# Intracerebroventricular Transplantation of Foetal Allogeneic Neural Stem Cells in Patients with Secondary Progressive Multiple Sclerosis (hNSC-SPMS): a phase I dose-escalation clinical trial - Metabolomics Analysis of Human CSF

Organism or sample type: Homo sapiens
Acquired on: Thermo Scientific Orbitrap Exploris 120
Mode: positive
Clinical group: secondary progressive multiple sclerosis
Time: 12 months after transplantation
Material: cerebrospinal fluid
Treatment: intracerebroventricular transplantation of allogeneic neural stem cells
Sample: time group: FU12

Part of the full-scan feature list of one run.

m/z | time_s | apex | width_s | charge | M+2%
182.0690 | 107 | 1.2e5 | 1 | - | -
280.9968 | 107 | 1.1e5 | 1 | - | -
156.1019 | 107 | 1.1e5 | 2 | - | -
362.2255 | 107 | 8.9e4 | 13 | - | -
365.1935 | 107 | 6.8e4 | 14 | - | -
83.0605 | 107 | 6.2e4 | 2 | - | -
411.0938 | 107 | 5.7e4 | 5 | - | -
147.0309 | 107 | 5.2e4 | 4 | - | -
118.0864 | 107 | 7.5e5 | 4 | - | -
195.1128 | 107 | 3.6e5 | 1 | - | -
305.1572 | 107 | 2.9e5 | 1 | - | -
140.0683 | 107 | 2.8e5 | 7 | - | -
111.9685 | 107 | 2.4e5 | 53 | - | -
300.2018 | 107 | 2.1e5 | 1 | - | -
115.0755 | 107 | 1.2e5 | 2 | - | -
267.1955 | 107 | 1.0e5 | 67 | - | -
200.9957 | 107 | 9.0e4 | 6 | - | -
158.1539 | 107 | 7.0e4 | 66 | - | -
183.1015 | 107 | 5.6e4 | 3 | - | -
109.5242 | 107 | 5.3e4 | 2 | - | -
223.9884 | 108 | 2.0e5 | 59 | - | -
192.9762 | 108 | 1.9e5 | 31 | - | -
152.9949 | 108 | 1.8e5 | 4 | - | -
158.0964 | 108 | 1.7e5 | 1 | - | -
194.9750 | 108 | 1.4e5 | 18 | - | -
169.0859 | 108 | 1.0e5 | 12 | - | -
112.5198 | 108 | 9.9e4 | 2 | - | -
328.9154 | 108 | 8.1e4 | 6 | - | -
107.5175 | 108 | 7.6e4 | 13 | - | -
88.0758 | 108 | 6.0e4 | 8 | - | -
139.9880 | 108 | 5.7e4 | 6 | - | -
119.0138 | 108 | 5.2e4 | 2 | - | -
156.0655 | 108 | 4.7e4 | 2 | - | -
344.2279 | 108 | 5.2e5 | 1 | - | -
183.0991 | 108 | 2.7e5 | 1 | - | -
349.1833 | 108 | 2.4e5 | 1 | - | -
158.1176 | 108 | 1.8e5 | 2 | - | -
559.1317 | 108 | 1.5e5 | 5 | - | -
119.0295 | 108 | 1.3e5 | 2 | - | -
485.1128 | 108 | 9.5e4 | 6 | - | -
633.1508 | 108 | 8.7e4 | 4 | - | -
185.0808 | 108 | 7.3e4 | 58 | - | -
117.5302 | 108 | 7.1e4 | 9 | - | -
171.1016 | 108 | 6.2e4 | 2 | - | -
246.1700 | 108 | 7.6e5 | 1 | - | -
99.0126 | 108 | 5.7e5 | 54 | - | -
110.5205 | 108 | 3.3e5 | 3 | - | -
110.5188 | 108 | 2.1e5 | 4 | - | -
111.5221 | 108 | 1.9e5 | 5 | - | -
143.1068 | 108 | 1.6e5 | 2 | - | -
634.1519 | 108 | 8.0e4 | 1 | - | -
155.9907 | 108 | 7.8e4 | 3 | - | -
340.2847 | 108 | 5.8e4 | 6 | - | -
90.0071 | 109 | 2.8e5 | 50 | - | -
255.1566 | 109 | 1.1e5 | 1 | - | -
130.5334 | 109 | 1.1e5 | 2 | - | -
934.6120 | 109 | 2.3e5 | 1 | - | -
890.7092 | 110 | 8.2e5 | 2 | - | -
658.6999 | 110 | 7.9e5 | 1 | - | -
836.1799 | 110 | 7.8e5 | 1 | - | -
890.8846 | 110 | 7.6e5 | 1 | - | -
690.8453 | 110 | 7.6e5 | 1 | - | -
946.4394 | 110 | 7.5e5 | 1 | - | -
688.3677 | 110 | 7.4e5 | 1 | - | -
796.8983 | 110 | 7.4e5 | 1 | - | -
890.6492 | 110 | 7.4e5 | 2 | - | -
658.8307 | 110 | 7.1e5 | 1 | - | -
757.5030 | 110 | 6.8e5 | 1 | - | -
631.3786 | 110 | 5.8e5 | 1 | - | -
836.2328 | 110 | 5.7e5 | 2 | - | -
882.6907 | 110 | 5.1e5 | 1 | - | -
794.5221 | 110 | 5.1e5 | 2 | - | -
631.1705 | 110 | 4.9e5 | 1 | - | -
946.2515 | 110 | 4.5e5 | 1 | - | -
721.0520 | 110 | 4.4e5 | 1 | - | -
841.1136 | 110 | 4.3e5 | 2 | 3 | -
882.6349 | 110 | 4.1e5 | 3 | - | -
882.0807 | 110 | 4.1e5 | 1 | 2 | -
756.7340 | 110 | 4.1e5 | 1 | - | -
836.2857 | 110 | 3.6e5 | 2 | - | -
891.1209 | 110 | 3.5e5 | 1 | - | -
892.1169 | 110 | 3.3e5 | 1 | - | -
688.8218 | 110 | 3.3e5 | 2 | - | -
841.6146 | 110 | 3.2e5 | 1 | - | -
796.3201 | 110 | 3.1e5 | 2 | - | -
631.3371 | 110 | 2.8e5 | 2 | - | -
884.6355 | 110 | 2.3e5 | 2 | - | -
720.4305 | 110 | 2.2e5 | 1 | - | -
838.2321 | 110 | 2.1e5 | 1 | - | -
756.8788 | 110 | 2.0e5 | 1 | - | -
890.7663 | 110 | 7.4e5 | 1 | - | -
890.8273 | 110 | 6.4e5 | 2 | - | -
756.6399 | 110 | 6.2e5 | 1 | - | -
841.5596 | 110 | 5.5e5 | 1 | - | -
797.3191 | 110 | 5.5e5 | 2 | 1 | -
195.0876 | 110 | 5.5e5 | 5 | - | -
722.3842 | 110 | 4.9e5 | 2 | - | -
688.7308 | 110 | 4.8e5 | 1 | - | -
946.5028 | 110 | 4.3e5 | 1 | - | -
796.2673 | 110 | 3.7e5 | 2 | - | -
891.0038 | 110 | 3.1e5 | 2 | - | -
892.1802 | 110 | 2.3e5 | 2 | - | -
721.5279 | 110 | 4.6e5 | 2 | - | -
691.0199 | 110 | 2.9e5 | 2 | - | -
890.4727 | 110 | 2.3e5 | 1 | - | -
723.3367 | 110 | 3.9e5 | 1 | - | -
631.0865 | 110 | 3.4e5 | 2 | - | -
658.4377 | 110 | 2.7e5 | 1 | - | -
662.1853 | 110 | 2.6e5 | 2 | - | -
797.4248 | 111 | 4.6e5 | 2 | - | -
688.7768 | 111 | 4.0e5 | 2 | - | -
799.4254 | 111 | 2.8e5 | 3 | - | -
946.1268 | 111 | 2.3e5 | 2 | - | -
100.5102 | 111 | 4.7e5 | 7 | - | -
795.2686 | 111 | 3.6e5 | 3 | - | -
879.9645 | 111 | 3.2e5 | 3 | - | -
759.3541 | 111 | 3.1e5 | 2 | - | -
463.1308 | 111 | 5.4e5 | 12 | - | -
313.2737 | 111 | 4.2e5 | 16 | - | -
758.2036 | 111 | 3.1e5 | 2 | - | -
90.5259 | 111 | 2.9e5 | 5 | - | -
100.0114 | 111 | 2.1e5 | 5 | - | -
758.6028 | 111 | 1.9e5 | 2 | - | -
331.2844 | 111 | 7.4e5 | 17 | - | -
99.0124 | 111 | 6.8e5 | 3 | - | -
172.9563 | 111 | 6.3e5 | 8 | - | -
213.1418 | 111 | 5.7e5 | 1 | - | -
87.0041 | 111 | 4.5e5 | 6 | - | -
145.0495 | 111 | 4.1e5 | 9 | - | -
763.3529 | 111 | 2.8e5 | 2 | - | -
127.0391 | 111 | 2.4e5 | 5 | - | -
935.3155 | 111 | 2.3e5 | 2 | - | -
915.6282 | 112 | 6.0e5 | 2 | - | -
68.9935 | 112 | 5.8e5 | 8 | - | -
966.6106 | 112 | 5.7e5 | 2 | - | -
183.9884 | 112 | 3.5e5 | 2 | - | -
766.7567 | 112 | 3.3e5 | 2 | - | -
959.4399 | 112 | 3.3e5 | 3 | - | -
862.4756 | 112 | 2.9e5 | 2 | - | -
107.0199 | 112 | 2.3e5 | 6 | - | -
174.9534 | 112 | 2.2e5 | 6 | - | -
130.1591 | 112 | 2.1e5 | 5 | - | -
966.4976 | 112 | 6.0e5 | 2 | - | -
966.5556 | 112 | 4.3e5 | 2 | - | -
862.8512 | 112 | 4.0e5 | 2 | - | -
90.0069 | 112 | 3.8e5 | 4 | - | -
385.2198 | 112 | 3.5e5 | 2 | - | -
764.3133 | 112 | 3.2e5 | 4 | - | -
111.5214 | 112 | 3.1e5 | 2 | - | -
764.0896 | 112 | 3.0e5 | 4 | - | -
82.5371 | 112 | 2.8e5 | 2 | - | -
95.0605 | 112 | 2.3e5 | 4 | - | -
257.1681 | 112 | 2.2e5 | 1 | - | -
959.5520 | 112 | 5.9e5 | 2 | - | -
966.4431 | 112 | 5.5e5 | 2 | - | -
343.2116 | 112 | 4.6e5 | 11 | - | -
98.0137 | 112 | 4.4e5 | 9 | - | -
99.0105 | 112 | 4.0e5 | 3 | - | -
859.6013 | 112 | 3.9e5 | 3 | - | -
766.8685 | 112 | 3.5e5 | 2 | 3 | -
158.9613 | 112 | 3.0e5 | 4 | - | -
287.8889 | 112 | 2.9e5 | 6 | - | -
190.9793 | 112 | 2.9e5 | 6 | - | -
559.1316 | 112 | 2.6e5 | 8 | - | -
108.0151 | 112 | 2.6e5 | 5 | - | -
721.1944 | 112 | 1.7e5 | 2 | - | -
321.1310 | 113 | 5.5e5 | 1 | - | -
862.6009 | 113 | 3.9e5 | 2 | - | -
764.2016 | 113 | 3.8e5 | 3 | - | -
100.0759 | 113 | 3.0e5 | 18 | - | -
152.0706 | 113 | 2.4e5 | 2 | - | -
119.0857 | 113 | 4.1e5 | 14 | - | -
859.7262 | 113 | 2.8e5 | 3 | - | -
115.9642 | 113 | 2.6e5 | 8 | - | -
172.0055 | 113 | 2.1e5 | 8 | - | -
112.5279 | 113 | 5.6e5 | 8 | - | -
84.0445 | 113 | 4.3e5 | 9 | - | -
441.2460 | 113 | 3.6e5 | 1 | - | -
859.3505 | 113 | 3.0e5 | 2 | 2 | -
109.5243 | 113 | 2.0e5 | 8 | - | -
98.0158 | 113 | 1.3e5 | 2 | - | -
114.9672 | 113 | 1.9e5 | 6 | - | -
593.1581 | 113 | 1.7e5 | 11 | - | -
114.0173 | 113 | 1.6e5 | 3 | - | -
169.0859 | 113 | 1.3e5 | 6 | - | -
136.0619 | 113 | 1.2e5 | 6 | - | -
271.2268 | 114 | 6.3e5 | 16 | 1 | -
105.5201 | 114 | 2.7e5 | 4 | - | -
297.2425 | 114 | 2.5e5 | 14 | - | -
94.0452 | 114 | 2.5e5 | 6 | - | -
119.5230 | 114 | 2.3e5 | 5 | - | -
102.0552 | 114 | 2.0e5 | 6 | - | -
383.2044 | 114 | 1.0e5 | 6 | - | -
114.0664 | 114 | 1.0e5 | 9 | - | -
110.5188 | 114 | 5.1e5 | 11 | - | -
152.9949 | 114 | 4.5e5 | 8 | - | -
426.2182 | 114 | 4.4e5 | 11 | - | -
111.9685 | 114 | 3.8e5 | 8 | - | -
102.0341 | 114 | 2.8e5 | 6 | - | -
959.2725 | 114 | 2.2e5 | 2 | - | -
